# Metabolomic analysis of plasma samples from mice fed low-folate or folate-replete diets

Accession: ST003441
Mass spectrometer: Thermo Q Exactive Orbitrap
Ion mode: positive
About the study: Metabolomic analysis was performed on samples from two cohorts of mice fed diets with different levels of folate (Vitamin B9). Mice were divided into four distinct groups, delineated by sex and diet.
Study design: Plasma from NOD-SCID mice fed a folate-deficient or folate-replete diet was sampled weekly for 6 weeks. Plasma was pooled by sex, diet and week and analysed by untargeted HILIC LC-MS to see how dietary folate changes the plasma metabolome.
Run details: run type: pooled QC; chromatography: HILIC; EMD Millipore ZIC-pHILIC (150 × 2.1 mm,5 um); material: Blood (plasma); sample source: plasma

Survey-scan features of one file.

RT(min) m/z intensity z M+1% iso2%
9.16 435.057 5.2e5 - - -
9.16 579.150 3.3e5 - - -
9.18 385.149 1.2e6 - - -
9.18 781.811 9.1e5 - - -
9.18 323.000 8.6e5 - - -
9.18 383.115 8.3e5 - - -
9.18 180.087 7.8e5 - - -
9.18 807.571 6.5e5 - - -
9.18 323.094 5.8e5 - - -
9.18 714.279 5.1e5 - - -
9.18 835.602 4.8e5 - - -
9.18 781.912 4.7e5 - - -
9.18 703.573 4.6e5 - - -
9.18 762.589 4.5e5 - - -
9.18 249.144 4.1e5 - - -
9.18 290.075 4.0e5 - - -
9.18 970.809 4.0e5 - - -
9.18 868.738 3.9e5 - - -
9.18 215.094 3.1e5 - - -
9.18 302.134 2.9e5 - - -
9.20 212.105 5.9e5 - - -
9.20 968.917 4.6e5 - - -
9.20 970.698 4.1e5 - - -
9.20 213.094 4.0e5 - - -
9.20 145.050 3.4e5 - - -
9.20 291.118 3.3e5 - - -
9.22 714.329 7.9e5 - - -
9.22 345.077 3.6e5 - - -
9.22 161.092 3.5e5 - - -
9.22 85.028 2.9e5 - - -
9.24 147.069 1.2e6 - - -
9.24 743.590 6.0e5 - - -
9.24 785.586 6.0e5 - - -
9.24 708.277 5.9e5 - - -
9.24 751.197 5.7e5 - - -
9.24 749.990 4.0e5 - - -
9.24 714.423 3.3e5 - - -
9.24 383.217 3.0e5 - - -
9.25 357.107 1.1e6 - - -
9.25 875.124 6.2e5 - - -
9.25 144.066 5.6e5 - - -
9.27 750.297 9.5e5 - - -
9.27 130.042 7.3e5 - - -
9.27 822.802 7.2e5 - - -
9.27 970.585 6.7e5 - - -
9.27 110.027 6.2e5 - - -
9.27 154.100 3.8e5 - - -
9.27 131.107 3.3e5 - - -
9.27 969.140 3.2e5 - - -
9.27 826.270 3.2e5 - - -
9.29 132.102 1.0e6 - - -
9.29 716.421 9.7e5 - - -
9.29 750.248 8.5e5 - - -
9.29 191.040 8.1e5 - - -
9.29 787.712 5.9e5 - - -
9.29 787.661 5.8e5 - - -
9.29 751.396 5.4e5 - - -
9.29 130.040 5.2e5 - - -
9.29 970.363 4.3e5 - - -
9.29 286.151 4.1e5 - - -
9.29 147.066 3.8e5 - - -
9.29 279.159 3.1e5 - - -
9.31 676.039 1.1e6 - - -
9.31 968.585 8.9e5 - - -
9.31 130.012 7.6e5 - - -
9.31 147.031 7.1e5 - - -
9.31 147.084 6.8e5 - - -
9.31 315.127 5.5e5 - - -
9.31 202.180 2.7e5 - - -
9.33 177.123 7.6e5 - - -
9.33 744.870 5.7e5 - - -
9.33 680.099 4.3e5 - - -
9.35 173.092 1.1e6 - - -
9.35 311.123 1.0e6 - - -
9.35 358.164 9.3e5 - - -
9.35 968.696 6.4e5 - - -
9.35 708.324 4.0e5 - - -
9.35 187.126 3.9e5 - - -
9.35 189.113 3.0e5 - - -
9.37 787.812 8.2e5 - - -
9.37 293.145 6.9e5 - - -
9.37 750.041 6.8e5 - - -
9.37 744.774 6.3e5 - - -
9.37 85.052 3.3e5 - - -
9.39 968.919 3.5e5 - - -
9.39 225.054 3.4e5 - - -
9.41 715.759 5.5e5 - - -
9.41 522.120 4.8e5 - - -
9.41 787.963 3.7e5 - - -
9.41 774.076 2.5e5 - - -
9.43 781.712 7.1e5 - - -
9.45 360.150 5.6e5 - - -
9.45 711.054 4.0e5 - - -
9.45 743.540 3.7e5 - - -
9.47 251.036 8.8e5 - - -
9.47 398.033 8.0e5 - - -
9.47 716.329 4.2e5 - - -
9.49 773.075 1.1e6 - - -
9.49 523.048 8.7e5 - - -
9.49 108.011 6.1e5 - - -
9.49 167.049 5.2e5 - - -
9.49 714.234 3.7e5 - - -
9.49 826.325 3.4e5 - - -
9.49 161.129 3.2e5 - - -
9.49 127.021 2.7e5 - - -
9.51 501.066 5.0e5 - - -
9.51 781.762 5.0e5 - - -
9.51 775.072 3.4e5 - - -
9.51 714.520 3.3e5 - - -
9.51 381.079 3.2e5 - - -
9.51 795.058 3.2e5 - - -
9.52 148.004 1.0e6 - - -
9.52 87.055 5.1e5 - - -
9.52 822.908 4.7e5 - - -
9.52 166.098 4.0e5 - - -
9.52 681.719 3.8e5 - - -
9.52 338.155 3.6e5 - - -
9.52 170.092 2.7e5 - - -
9.52 74.060 2.2e5 - - -
9.54 716.375 5.7e5 - - -
9.54 273.018 3.1e5 - - -
9.54 710.967 2.9e5 - - -
9.54 268.103 2.8e5 - - -
9.54 307.026 2.0e5 - - -
9.56 750.295 5.3e5 - - -
9.56 750.199 3.5e5 - - -
9.56 744.441 3.3e5 - - -
9.56 708.278 2.9e5 - - -
9.56 576.193 2.8e5 - - -
9.56 749.892 1.9e5 - - -
9.58 126.103 9.0e5 - - -
9.58 219.134 5.0e5 - - -
9.58 420.015 4.3e5 - - -
9.58 295.096 4.2e5 - - -
9.58 100.076 2.9e5 - - -
9.58 385.003 2.2e5 - - -
9.58 212.015 2.1e5 - - -
9.58 260.074 2.1e5 - - -
9.58 290.085 1.7e5 - - -
9.58 234.145 1.5e5 - - -
9.60 169.986 1.1e6 - - -
9.60 681.947 4.7e5 - - -
9.60 750.095 3.3e5 - - -
9.60 288.119 2.8e5 - - -
9.60 87.044 2.2e5 - - -
9.60 750.044 2.0e5 - - -
9.62 226.116 3.9e5 - - -
9.62 710.738 3.3e5 - - -
9.62 242.125 2.9e5 - - -
9.62 316.982 2.0e5 - - -
9.64 968.807 3.1e5 - - -
9.64 203.114 2.0e5 - - -
9.64 178.059 1.9e5 - - -
9.64 111.075 1.4e5 - - -
9.66 190.071 3.8e5 - - -
9.66 405.199 2.6e5 - - -
9.66 715.855 2.5e5 - - -
9.66 212.054 2.2e5 - - -
9.66 787.812 2.0e5 - - -
9.66 213.123 1.9e5 - - -
9.68 674.808 2.0e5 - - -
9.68 125.090 1.2e5 - - -
9.70 744.727 6.0e5 - - -
9.70 652.256 4.1e5 - - -
9.70 781.862 3.3e5 - - -
9.70 715.710 2.4e5 - - -
9.70 162.076 1.8e5 - - -
9.70 135.107 1.5e5 - - -
9.70 208.191 1.1e5 - - -
9.72 245.161 9.5e5 - - -
9.72 212.106 4.7e5 - - -
9.72 255.134 2.5e5 - - -
9.72 193.095 2.4e5 - - -
9.72 168.044 2.3e5 - - -
9.72 261.155 1.8e5 - - -
9.72 193.134 1.6e5 - - -
9.74 241.080 4.2e5 - - -
9.74 676.036 2.9e5 - - -
9.74 910.406 2.8e5 - - -
9.74 266.123 2.7e5 - - -
9.74 607.945 1.7e5 - - -
9.76 744.632 5.9e5 - - -
9.76 310.057 3.0e5 - - -
9.76 202.071 2.3e5 - - -
9.76 780.551 2.0e5 - - -
9.76 157.084 1.6e5 - - -
9.78 88.039 9.3e5 - - -
9.78 606.942 8.2e5 3 96 -
9.78 150.014 4.3e5 - - -
9.78 681.903 3.1e5 - - -
9.78 445.165 2.7e5 - - -
9.78 215.094 2.7e5 - - -
9.78 175.108 2.3e5 - - -
9.78 142.086 1.9e5 - - -
9.78 809.584 1.8e5 - - -
9.80 288.075 8.8e5 - - -
9.80 329.149 7.8e5 - - -
9.80 212.085 5.7e5 - - -
9.80 74.096 4.7e5 - - -
9.80 750.537 3.3e5 - - -
9.80 807.571 3.2e5 - - -
9.80 853.558 3.0e5 - - -
9.80 79.043 2.9e5 - - -
9.80 909.908 2.4e5 - - -
9.80 423.183 2.4e5 - - -
9.80 212.177 2.4e5 - - -
9.80 212.109 2.3e5 - - -
9.80 968.360 2.2e5 - - -
9.80 788.017 2.0e5 - - -
9.80 150.076 1.8e5 - - -
9.82 216.063 7.0e5 - - -
9.82 835.603 4.0e5 - - -
9.82 715.662 3.9e5 - - -
9.82 384.115 3.0e5 - - -
9.82 750.144 2.7e5 - - -
9.82 101.035 2.0e5 - - -
9.84 787.863 5.5e5 - - -
9.84 238.045 5.3e5 - - -
9.84 787.716 2.3e5 - - -
9.86 793.283 3.7e5 - - -
9.86 150.027 1.9e5 - - -
9.88 259.140 3.3e5 - - -
9.88 164.092 2.8e5 - - -
9.90 744.586 6.1e5 - - -
9.90 181.058 3.5e5 - - -
9.90 853.494 2.6e5 - - -
9.90 329.005 2.6e5 - - -
9.90 290.269 2.5e5 - - -
9.90 968.916 2.5e5 - - -
9.90 192.024 2.3e5 - - -
9.92 387.190 9.9e5 - - -
9.92 149.057 6.4e5 - - -
9.92 89.055 5.7e5 - - -
9.92 791.270 4.4e5 1 63 -
9.92 86.060 3.3e5 - - -
9.92 433.331 2.8e5 - - -
9.92 707.087 2.6e5 - - -
9.92 173.154 2.5e5 - - -
9.92 131.047 2.4e5 - - -
9.94 177.101 1.1e6 - - -
9.94 130.098 8.3e5 - - -
9.94 409.172 5.1e5 - - -
9.94 107.065 3.8e5 - - -
9.94 153.064 3.6e5 - - -
9.94 787.662 3.6e5 - - -
9.94 199.082 3.5e5 - - -
9.94 165.114 3.5e5 - - -
9.94 683.315 3.3e5 - - -
9.94 153.071 3.0e5 - - -
9.94 395.162 2.8e5 - - -
9.94 400.244 2.2e5 - - -
9.96 141.066 1.2e6 - - -
9.96 133.097 1.1e6 - - -
9.96 160.074 1.1e6 - - -
9.96 351.198 7.8e5 - - -
9.96 744.537 6.3e5 - - -
9.96 743.690 6.0e5 - - -
9.96 873.425 2.5e5 - - -
9.96 254.080 2.3e5 - - -
9.96 111.055 1.9e5 - - -
9.97 159.070 1.0e6 - - -
9.97 200.103 9.6e5 - - -
9.97 176.095 7.8e5 - - -
9.97 246.145 5.5e5 - - -
9.97 710.831 5.1e5 - - -
9.97 159.130 4.7e5 - - -
9.97 158.093 4.6e5 - - -
9.97 750.344 4.6e5 - - -
9.97 142.050 4.5e5 - - -
9.97 968.696 3.8e5 - - -
9.97 708.279 3.7e5 - - -
9.97 365.207 2.8e5 - - -
9.97 176.114 2.7e5 - - -
9.97 803.407 2.7e5 - - -
9.97 420.319 2.6e5 - - -
9.97 373.168 2.2e5 - - -
9.97 206.055 1.9e5 - - -
9.97 822.801 1.8e5 - - -
9.99 357.122 4.1e5 - - -
9.99 114.074 3.9e5 - - -
9.99 750.202 3.6e5 - - -
9.99 968.584 3.5e5 - - -
9.99 159.025 3.2e5 - - -
9.99 236.041 2.2e5 - - -
10.01 285.119 6.2e5 - - -
10.01 194.085 4.3e5 - - -
10.01 228.196 4.0e5 - - -
10.01 803.467 4.0e5 - - -
10.01 716.285 3.1e5 - - -
10.01 750.250 2.6e5 - - -
10.03 750.391 3.9e5 - - -
10.03 168.138 2.1e5 - - -
10.05 170.096 3.4e5 - - -
10.05 97.991 1.4e5 - - -
10.05 129.066 1.2e5 - - -
10.07 233.915 6.0e5 - - -
10.07 103.955 3.0e5 - - -
10.07 676.128 2.4e5 - - -
10.07 822.961 2.3e5 - - -
10.09 184.058 4.5e5 - - -
10.09 853.368 3.6e5 - - -
10.09 750.489 3.4e5 - - -
10.09 98.060 2.9e5 - - -
10.09 101.071 1.7e5 - - -
10.09 178.009 1.6e5 - - -
10.09 218.150 1.4e5 - - -
10.11 134.045 7.4e5 - - -
10.11 92.046 5.5e5 - - -
10.11 183.019 4.0e5 - - -
10.11 168.069 3.6e5 - - -
10.11 121.045 2.4e5 - - -
10.11 135.107 1.2e5 - - -
10.13 781.813 4.3e5 - - -
10.13 262.051 3.6e5 - - -
10.13 744.679 2.5e5 - - -
10.15 173.021 5.4e5 - - -
10.15 333.140 3.2e5 - - -
10.15 216.985 2.0e5 - - -
10.17 195.003 4.3e5 - - -
10.17 98.984 3.4e5 - - -
10.17 714.280 2.2e5 - - -
10.17 170.092 1.7e5 - - -
10.17 311.095 1.6e5 - - -
10.19 365.105 8.3e5 - - -
10.21 145.986 2.1e5 - - -
10.21 360.150 2.0e5 - - -
10.21 271.104 1.7e5 - - -
10.21 205.118 1.6e5 - - -
10.23 235.913 5.8e5 - - -
10.23 270.100 3.7e5 - - -
10.23 207.124 2.2e5 - - -
10.23 970.253 2.1e5 - - -
10.25 239.139 5.6e5 - - -
10.25 383.217 3.7e5 - - -
10.25 708.420 3.0e5 - - -
10.25 853.967 2.3e5 - - -
10.25 787.810 2.2e5 - - -
10.25 809.584 2.1e5 - - -
10.27 781.912 4.1e5 - - -
10.27 166.071 3.5e5 - - -
10.27 260.069 3.2e5 - - -
10.27 781.863 2.3e5 - - -
10.27 681.903 2.0e5 - - -
10.27 685.186 1.8e5 - - -
10.27 125.090 1.2e5 - - -
10.29 212.105 3.6e5 - - -
10.29 646.863 2.2e5 - - -
10.29 172.116 2.1e5 - - -
10.29 744.869 1.8e5 - - -
10.31 212.087 5.1e5 - - -
10.31 314.074 5.1e5 - - -
10.31 803.289 4.1e5 - - -
10.31 140.118 2.0e5 - - -
10.31 320.082 1.9e5 - - -
10.31 189.149 1.8e5 - - -
10.31 87.399 1.1e5 - - -
10.33 781.762 4.8e5 - - -
10.33 146.027 4.3e5 - - -
10.33 750.296 3.3e5 - - -
10.33 710.829 3.1e5 - - -
10.33 164.085 1.5e5 - - -
10.35 192.033 7.0e5 - - -
10.35 233.149 3.6e5 - - -
10.35 182.085 3.3e5 - - -
10.35 263.160 3.1e5 - - -
10.35 105.104 2.8e5 - - -
10.35 813.682 2.8e5 - - -
10.35 803.408 2.6e5 - - -
10.35 216.014 2.0e5 - - -
10.35 822.802 1.9e5 - - -
10.35 74.060 1.7e5 - - -
10.35 716.150 1.7e5 - - -
10.35 135.096 1.6e5 - - -
10.35 175.083 1.5e5 - - -
10.37 188.055 3.7e5 - - -
10.37 803.349 3.2e5 - - -
10.37 227.064 3.0e5 - - -
10.37 759.414 2.3e5 - - -
10.37 854.216 2.2e5 - - -
10.37 257.150 1.9e5 - - -
10.37 290.269 1.8e5 - - -
10.37 196.040 1.5e5 - - -
10.37 780.550 1.4e5 - - -
10.39 683.374 3.1e5 - - -
10.39 121.966 2.9e5 - - -
10.39 682.039 2.1e5 - - -
10.39 104.136 1.8e5 - - -
10.39 750.344 1.6e5 - - -
10.39 135.107 1.3e5 - - -
10.39 163.133 1.2e5 - - -
10.41 327.127 4.3e5 - - -
10.41 759.637 2.1e5 - - -
10.41 527.158 2.0e5 - - -
10.41 288.119 1.6e5 - - -
10.41 246.145 1.2e5 - - -
10.43 176.067 8.8e5 - - -
10.43 245.113 7.7e5 - - -
10.43 759.192 5.0e5 - - -
10.43 332.156 4.8e5 - - -
10.43 155.107 3.4e5 - - -
